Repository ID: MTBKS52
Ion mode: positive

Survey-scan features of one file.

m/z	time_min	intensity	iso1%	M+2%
112.015	2.78	8.2e0	-	-
112.960	2.79	1.3e1	-	-
154.996	2.80	1.1e1	-	-
143.968	2.82	9.1e0	-	-
115.967	2.84	1.2e1	-	-
203.136	2.86	5.5e1	-	-
102.019	2.88	2.1e1	-	-
130.970	2.88	5.3e1	-	-
186.954	2.92	3.5e1	-	-
141.962	2.93	4.5e1	-	-
135.103	2.93	1.8e1	-	-
100.514	2.93	1.0e1	-	-
342.195	2.93	4.4e1	-	-
128.955	2.93	4.2e1	-	-
229.149	2.93	1.4e1	-	-
115.972	2.94	1.0e1	-	-
112.019	2.96	9.1e0	-	-
110.020	3.00	1.3e1	-	-
158.001	3.01	3.4e1	-	-
112.024	3.02	1.4e1	-	-
114.969	3.02	7.4e0	-	-
102.017	3.04	1.8e1	-	-
158.006	3.05	3.7e1	-	-
501.088	3.06	3.3e1	-	-
130.015	3.07	1.4e1	-	-
111.024	3.08	2.4e1	-	-
156.975	3.08	6.1e0	-	-
141.963	3.09	4.2e1	-	-
145.931	3.09	1.4e1	-	-
116.074	3.09	5.3e0	-	-
112.959	3.10	1.2e1	-	-
100.511	3.10	1.0e1	-	-
128.954	3.13	3.8e1	-	-
115.963	3.13	9.1e0	-	-
149.027	3.13	6.1e0	-	-
169.985	3.14	9.1e0	-	-
116.980	3.15	6.1e0	-	-
171.993	3.18	1.1e1	-	-
169.977	3.19	1.0e1	-	-
143.954	3.19	6.1e0	-	-
146.061	3.20	2.2e1	-	-
130.013	3.20	1.5e1	-	-
117.933	3.20	5.6e0	-	-
110.021	3.22	9.1e0	-	-
307.157	3.24	3.3e1	-	-
237.119	3.24	1.6e1	-	-
139.027	3.24	5.3e0	-	-
141.959	3.27	4.4e1	-	-
112.019	3.28	1.0e1	-	-
494.147	3.29	6.1e0	-	-
130.971	3.30	5.5e1	-	-
420.122	3.30	1.0e1	-	-
186.957	3.31	2.7e1	-	-
102.015	3.34	2.0e1	-	-
143.039	3.36	8.1e0	-	-
156.969	3.38	9.3e0	-	-
599.106	3.39	2.0e1	-	-
102.020	3.40	1.8e1	-	-
110.023	3.40	1.4e1	-	-
341.122	3.42	8.1e0	-	-
236.085	3.42	8.1e0	-	-
112.962	3.43	1.0e1	-	-
182.980	3.45	1.0e1	-	-
116.976	3.46	1.1e1	-	-
169.978	3.46	1.0e1	-	-
130.972	3.48	5.2e1	-	-
141.965	3.48	3.8e1	-	-
197.075	3.48	6.1e0	-	-
611.124	3.51	4.7e1	-	-
112.961	3.52	1.4e1	-	-
130.010	3.53	1.6e1	-	-
145.936	3.54	1.4e1	-	-
159.969	3.56	1.3e1	-	-
102.018	3.57	2.0e1	-	-
438.157	3.59	2.1e1	-	-
613.094	3.60	5.7e1	-	-
680.024	3.60	2.8e1	-	-
111.024	3.60	2.4e1	-	-
694.043	3.60	6.1e0	-	-
579.093	3.61	5.4e1	-	-
603.094	3.61	4.2e1	-	-
130.160	3.63	1.0e1	-	-
115.975	3.63	6.5e0	-	-
139.028	3.64	7.1e0	-	-
177.053	3.65	5.5e1	-	-
149.031	3.66	7.1e0	-	-
467.092	3.67	3.3e1	-	-
159.967	3.67	9.1e0	-	-
114.976	3.67	8.1e0	-	-
449.078	3.68	3.6e1	-	-
186.955	3.68	3.0e1	-	-
169.974	3.68	8.1e0	-	-
111.023	3.69	2.5e1	-	-
112.019	3.70	1.3e1	-	-
255.097	3.70	6.6e0	-	-
141.961	3.72	3.8e1	-	-
112.964	3.72	1.2e1	-	-
147.045	3.72	8.1e0	-	-
117.959	3.72	6.1e0	-	-
156.970	3.73	1.0e1	-	-
128.955	3.74	4.5e1	-	-
111.990	3.75	1.7e1	-	-
110.020	3.75	1.3e1	-	-
130.009	3.77	1.5e1	-	-
100.513	3.77	8.1e0	-	-
607.557	3.80	5.7e1	-	-
681.028	3.80	5.3e1	-	-
680.015	3.80	4.4e1	-	-
614.097	3.81	4.5e1	-	-
338.529	3.81	3.1e1	-	-
338.032	3.81	1.2e1	-	-
102.017	3.83	1.5e1	-	-
111.988	3.83	1.2e1	-	-
114.980	3.84	1.2e1	-	-
110.022	3.84	8.1e0	-	-
620.041	3.84	7.8e0	-	-
410.159	3.85	8.1e0	-	-
236.932	3.85	6.1e0	-	-
634.018	3.86	5.0e1	-	-
637.034	3.86	1.1e1	-	-
600.565	3.87	1.5e1	-	-
651.071	3.87	1.2e1	-	-
621.027	3.87	8.1e0	-	-
422.140	3.88	4.1e1	-	-
1199.129	3.88	2.8e1	-	-
186.955	3.88	2.0e1	-	-
567.545	3.88	1.8e1	-	-
1167.174	3.88	1.0e1	-	-
587.096	3.89	5.3e1	-	-
310.023	3.89	1.6e1	-	-
177.049	3.91	1.2e1	-	-
117.936	3.92	6.1e0	-	-
156.964	3.92	5.3e0	-	-
450.084	3.93	3.7e1	-	-
102.017	3.93	1.4e1	-	-
705.064	3.93	7.1e0	-	-
111.025	3.96	2.7e1	-	-
141.962	3.97	3.8e1	-	-
130.010	3.97	2.0e1	-	-
567.140	3.97	6.1e0	-	-
727.160	3.97	5.0e1	-	-
112.019	3.97	1.3e1	-	-
145.927	3.97	1.0e1	-	-
337.043	4.01	5.3e1	-	-
126.961	4.03	9.8e0	-	-
112.966	4.03	1.0e1	-	-
159.976	4.03	7.1e0	-	-
588.104	4.05	3.0e1	-	-
592.574	4.06	3.3e1	-	-
1152.180	4.06	2.8e1	-	-
310.024	4.06	2.1e1	-	-
1749.187	4.06	1.9e1	-	-
669.016	4.06	1.1e1	-	-
730.992	4.08	3.6e1	-	-
433.993	4.09	5.8e1	-	-
154.983	4.09	1.2e1	-	-
128.956	4.10	4.1e1	-	-
114.975	4.11	1.6e1	-	-
116.974	4.11	6.1e0	-	-
447.070	4.12	2.0e1	-	-
110.018	4.12	9.1e0	-	-
112.016	4.13	1.1e1	-	-
280.999	4.13	5.9e0	-	-
159.105	4.14	1.3e1	-	-
100.514	4.14	6.4e0	-	-
141.959	4.14	3.0e1	-	-
143.046	4.14	7.9e0	-	-
619.036	4.15	5.4e1	-	-
111.984	4.15	2.0e1	-	-
581.102	4.15	1.2e1	-	-
618.022	4.16	5.8e1	-	-
592.066	4.16	3.7e1	-	-
1183.116	4.16	3.0e1	-	-
330.529	4.17	2.3e1	-	-
665.022	4.19	2.1e1	-	-
181.047	4.19	2.8e1	-	-
102.018	4.19	2.4e1	-	-
708.000	4.19	6.9e0	-	-
159.107	4.20	1.1e1	-	-
634.184	4.22	2.2e1	-	-
612.123	4.22	1.0e1	-	-
159.969	4.22	6.6e0	-	-
143.962	4.25	1.0e1	-	-
236.921	4.25	9.1e0	-	-
111.023	4.26	3.5e1	-	-
339.050	4.26	2.2e1	-	-
618.098	4.29	3.1e1	-	-
325.031	4.29	2.6e1	-	-
112.961	4.29	1.1e1	-	-
619.095	4.30	4.4e1	-	-
596.845	4.30	3.2e1	-	-
552.269	4.30	2.5e1	-	-
111.985	4.32	1.7e1	-	-
128.954	4.36	4.4e1	-	-
130.014	4.36	1.2e1	-	-
171.989	4.36	1.0e1	-	-
100.515	4.37	7.1e0	-	-
116.983	4.37	6.1e0	-	-
179.067	4.39	5.6e1	-	-
147.044	4.39	2.8e1	-	-
